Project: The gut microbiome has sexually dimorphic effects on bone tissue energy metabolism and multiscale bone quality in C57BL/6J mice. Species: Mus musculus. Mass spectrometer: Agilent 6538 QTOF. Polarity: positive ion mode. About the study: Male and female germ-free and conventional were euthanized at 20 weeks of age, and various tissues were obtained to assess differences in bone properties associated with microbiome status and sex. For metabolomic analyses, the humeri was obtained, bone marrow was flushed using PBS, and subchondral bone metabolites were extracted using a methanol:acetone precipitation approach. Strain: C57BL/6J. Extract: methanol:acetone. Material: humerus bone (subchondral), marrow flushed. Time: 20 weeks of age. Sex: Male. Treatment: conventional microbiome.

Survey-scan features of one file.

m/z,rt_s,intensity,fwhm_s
381.291,754,1.1e3,23
198.121,754,9.7e2,8
285.276,755,2.4e3,40
111.943,755,1.7e3,15
213.886,757,1.2e3,18
105.940,758,2.0e3,14
243.936,758,1.4e3,22
112.109,759,1.5e3,11
217.097,761,3.8e3,27
139.104,761,1.5e3,34
132.099,762,1.7e3,20
241.877,762,1.2e3,8
215.083,762,9.9e2,8
143.991,763,2.2e3,8
166.133,763,1.6e3,19
144.986,763,1.3e3,16
175.915,763,1.1e3,8
295.188,763,9.9e2,12
262.918,765,1.3e3,68
160.176,765,1.1e3,5
215.119,766,1.4e3,52
102.088,766,1.1e3,23
193.991,766,9.0e2,10
239.234,766,8.2e2,16
226.158,767,9.6e2,8
132.899,769,1.2e3,26
120.968,771,2.7e3,34
166.128,771,1.9e3,12
102.937,771,1.8e3,14
99.998,771,8.4e2,11
305.154,773,1.6e3,20
301.134,773,1.5e3,57
104.104,774,1.7e3,69
125.960,774,1.0e3,22
1559.909,776,1.4e3,214
381.291,776,8.9e2,10
349.176,776,8.2e2,10
1521.952,776,8.0e2,8
204.884,777,1.7e3,35
289.119,777,1.0e3,14
116.928,777,1.0e3,15
109.073,777,9.5e2,10
111.943,778,1.9e3,10
132.063,778,1.7e3,53
105.940,778,1.5e3,11
134.891,778,1.2e3,12
137.106,780,3.5e3,38
100.928,780,2.2e3,74
164.925,780,2.1e3,87
133.924,780,1.9e3,72
113.935,780,1.5e3,38
114.088,780,1.2e3,22
201.883,780,9.7e2,11
102.007,780,8.6e2,10
124.163,780,7.9e2,14
128.948,781,1.5e3,23
297.164,782,1.1e3,26
139.117,784,1.2e3,19
114.955,785,2.1e3,40
141.953,785,2.1e3,11
136.996,785,1.5e3,10
161.981,785,1.1e3,14
111.940,786,1.8e3,12
295.188,788,1.3e3,23
231.905,789,2.3e3,34
305.148,789,1.6e3,10
161.977,789,1.3e3,19
285.276,791,1.8e3,8
173.076,791,1.1e3,10
132.899,791,9.6e2,18
217.103,792,4.0e3,37
205.905,792,2.0e3,35
102.123,793,1.9e3,15
126.997,793,1.7e3,64
138.101,795,8.6e3,10
130.155,795,1.6e3,14
124.963,796,4.0e3,54
256.902,797,1.5e3,30
138.097,799,9.5e3,20
100.074,799,1.4e3,19
124.012,799,1.2e3,12
102.053,800,1.9e3,35
215.119,800,1.7e3,61
148.110,800,1.6e3,67
137.106,801,2.8e3,14
285.271,801,2.1e3,18
128.960,801,1.4e3,8
113.935,801,1.2e3,10
289.119,801,1.0e3,22
102.127,803,2.2e3,20
212.140,803,1.7e3,50
132.075,803,1.1e3,30
305.154,804,2.0e3,7
111.940,804,1.9e3,11
198.909,804,1.2e3,14
243.936,804,1.1e3,14
102.937,804,1.1e3,15
123.007,804,1.0e3,23
138.101,806,8.9e3,15
226.901,806,1.4e3,23
